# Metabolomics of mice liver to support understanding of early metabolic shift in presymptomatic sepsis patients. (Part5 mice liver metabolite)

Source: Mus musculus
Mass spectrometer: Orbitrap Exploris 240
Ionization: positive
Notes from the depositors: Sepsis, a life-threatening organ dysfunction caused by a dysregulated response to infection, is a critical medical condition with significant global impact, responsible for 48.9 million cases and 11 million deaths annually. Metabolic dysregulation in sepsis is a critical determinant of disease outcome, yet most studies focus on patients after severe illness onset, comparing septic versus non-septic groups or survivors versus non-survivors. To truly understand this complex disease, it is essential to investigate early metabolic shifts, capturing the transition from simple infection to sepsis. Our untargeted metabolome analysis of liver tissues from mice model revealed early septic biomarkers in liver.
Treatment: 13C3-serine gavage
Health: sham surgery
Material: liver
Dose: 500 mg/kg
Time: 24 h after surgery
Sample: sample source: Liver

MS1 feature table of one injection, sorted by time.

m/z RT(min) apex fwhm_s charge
416.262 4.85 3.6e5 3 -
260.075 4.85 1.6e5 2 -
318.177 4.86 6.9e5 3 -
222.656 4.86 3.7e5 2 2
359.265 4.86 3.5e5 3 -
279.101 4.86 1.7e5 4 -
261.090 4.86 1.7e5 4 -
205.118 4.87 9.8e5 3 1
252.159 4.87 9.0e5 9 1
407.251 4.87 6.6e5 3 2
345.213 4.87 3.4e5 2 -
347.193 4.87 2.2e5 4 1
358.712 4.88 4.5e5 3 2
317.218 4.88 1.7e5 3 -
345.225 4.90 6.5e5 5 1
389.223 4.90 2.8e5 3 3
196.097 4.90 2.7e5 2 -
375.235 4.90 1.7e5 4 -
317.182 4.90 1.7e5 4 -
271.065 4.91 8.4e5 3 -
359.240 4.91 5.6e5 3 -
217.057 4.91 4.7e5 3 -
174.051 4.91 3.9e5 3 -
254.038 4.91 3.0e5 3 -
322.203 4.91 2.0e5 3 2
287.039 4.91 1.6e5 3 -
451.738 4.92 9.2e5 3 2
164.057 4.92 7.5e5 3 -
389.239 4.92 3.1e5 3 -
165.041 4.92 2.8e5 3 -
415.728 4.92 2.6e5 3 -
323.193 4.92 2.5e5 3 2
285.580 4.93 7.2e5 3 2
154.050 4.93 6.7e5 3 -
251.064 4.93 6.0e5 3 -
113.035 4.93 3.6e5 3 -
175.048 4.93 3.3e5 2 -
570.153 4.93 2.8e5 3 -
166.050 4.93 1.7e5 3 -
168.066 4.93 1.7e5 3 -
253.118 4.94 1.5e6 3 1
270.156 4.94 5.2e5 3 -
383.704 4.94 4.4e5 3 2
359.265 4.94 3.7e5 3 -
430.241 4.94 3.2e5 3 -
291.672 4.94 2.6e5 3 -
311.665 4.94 2.6e5 3 -
238.144 4.94 2.5e5 16 -
383.201 4.94 1.7e5 3 -
269.115 4.94 1.6e5 2 -
398.203 4.95 1.8e5 3 -
176.092 4.97 7.4e5 2 -
80.049 4.97 7.1e5 3 -
320.171 4.97 4.0e5 3 1
301.133 4.97 2.5e5 3 1
144.066 4.97 2.5e5 3 -
258.174 4.97 2.3e5 3 -
482.236 4.98 1.4e6 3 1
463.214 4.98 4.9e5 3 3
452.569 4.98 2.3e5 3 -
462.879 4.98 2.0e5 3 -
231.134 4.98 1.6e5 4 -
667.358 4.99 1.6e6 3 2
330.187 4.99 2.6e5 3 2
478.108 4.99 2.3e5 3 -
385.129 4.99 2.2e5 2 -
154.086 4.99 2.1e5 3 -
136.076 4.99 2.1e5 3 -
694.317 4.99 1.8e5 3 2
291.119 5.00 5.3e5 3 -
244.129 5.00 4.2e5 3 -
273.108 5.00 4.1e5 3 -
225.121 5.00 3.6e5 3 -
260.160 5.00 1.6e5 3 -
139.050 5.01 9.2e5 3 1
263.124 5.01 6.3e5 3 -
268.104 5.01 4.9e5 2 -
140.034 5.01 2.5e5 3 -
402.247 5.01 2.3e5 3 -
467.267 5.01 1.8e5 3 -
418.209 5.01 1.7e5 3 -
434.151 5.02 5.3e5 3 -
469.097 5.02 4.4e5 3 -
437.251 5.02 2.9e5 3 -
340.198 5.02 2.7e5 3 -
246.145 5.02 2.3e5 4 -
253.505 5.03 1.3e6 3 3
436.271 5.03 8.5e5 3 2
387.271 5.03 7.8e5 3 -
359.265 5.03 5.1e5 3 -
400.261 5.03 4.2e5 3 -
699.222 5.03 2.7e5 3 -
406.712 5.03 2.2e5 3 -
257.113 5.03 1.8e5 2 -
347.229 5.03 1.8e5 3 -
632.842 5.03 1.7e5 3 -
359.240 5.04 1.0e6 3 1
515.192 5.04 8.6e5 3 -
513.794 5.04 8.5e5 3 2
276.144 5.04 8.4e5 3 -
